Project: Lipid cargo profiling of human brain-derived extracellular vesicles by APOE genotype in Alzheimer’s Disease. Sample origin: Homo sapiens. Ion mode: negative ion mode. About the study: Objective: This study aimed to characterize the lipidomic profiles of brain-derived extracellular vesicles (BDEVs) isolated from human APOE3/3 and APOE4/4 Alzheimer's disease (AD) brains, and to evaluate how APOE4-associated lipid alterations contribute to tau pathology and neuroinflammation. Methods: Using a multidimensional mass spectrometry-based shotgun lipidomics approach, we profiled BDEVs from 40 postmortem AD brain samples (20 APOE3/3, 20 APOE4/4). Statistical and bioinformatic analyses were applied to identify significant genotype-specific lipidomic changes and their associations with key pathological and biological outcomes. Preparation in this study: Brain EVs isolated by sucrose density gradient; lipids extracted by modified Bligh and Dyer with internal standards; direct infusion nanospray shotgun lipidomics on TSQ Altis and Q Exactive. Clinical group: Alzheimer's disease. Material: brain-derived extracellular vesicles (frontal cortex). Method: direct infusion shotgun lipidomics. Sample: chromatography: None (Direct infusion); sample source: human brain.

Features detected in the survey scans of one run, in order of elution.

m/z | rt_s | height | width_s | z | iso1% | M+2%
619.290 | 45 | 5.9e4 | 3 | - | - | -
613.545 | 45 | 5.4e4 | 4 | - | - | -
657.505 | 45 | 6.6e4 | 4 | - | - | -
753.506 | 45 | 4.7e4 | 3 | - | - | -
559.954 | 46 | 6.6e4 | 5 | - | - | -
830.555 | 47 | 5.8e4 | 8 | - | - | -
700.486 | 49 | 5.7e4 | 5 | - | - | -
854.556 | 49 | 5.4e4 | 4 | - | - | -
914.506 | 50 | 6.5e4 | 7 | - | - | -
751.510 | 50 | 5.7e4 | 10 | - | - | -
799.567 | 50 | 5.6e4 | 5 | - | - | -
760.950 | 50 | 5.7e4 | 8 | - | - | -
896.567 | 50 | 5.5e4 | 5 | - | - | -
736.406 | 51 | 6.6e4 | 8 | - | - | -
701.998 | 51 | 6.4e4 | 5 | - | - | -
565.334 | 51 | 5.5e4 | 6 | - | - | -
581.435 | 51 | 5.0e4 | 6 | - | - | -
943.806 | 51 | 6.1e4 | 4 | - | - | -
620.358 | 51 | 5.4e4 | 11 | - | - | -
851.565 | 51 | 5.2e4 | 5 | - | - | -
814.598 | 51 | 5.0e4 | 4 | - | - | -
835.648 | 53 | 6.7e4 | 5 | - | - | -
769.520 | 54 | 6.3e4 | 5 | - | - | -
761.554 | 54 | 6.2e4 | 7 | - | - | -
914.542 | 54 | 5.5e4 | 4 | - | - | -
872.568 | 56 | 5.7e4 | 3 | - | - | -
880.611 | 57 | 6.6e4 | 26 | - | - | -
854.557 | 58 | 5.8e4 | 5 | - | - | -
559.288 | 58 | 6.6e4 | 20 | - | - | -
881.502 | 58 | 6.3e4 | 4 | - | - | -
947.516 | 59 | 5.9e4 | 3 | - | - | -
909.642 | 59 | 5.9e4 | 6 | - | - | -
828.505 | 60 | 6.4e4 | 8 | - | - | -
841.506 | 60 | 6.2e4 | 3 | - | - | -
943.805 | 61 | 6.6e4 | 9 | - | - | -
750.505 | 63 | 6.4e4 | 7 | 2 | 131 | -
914.542 | 63 | 6.3e4 | 12 | - | - | -
785.518 | 63 | 6.1e4 | 10 | - | - | -
755.544 | 63 | 6.1e4 | 4 | - | - | -
817.506 | 64 | 6.6e4 | 10 | - | - | -
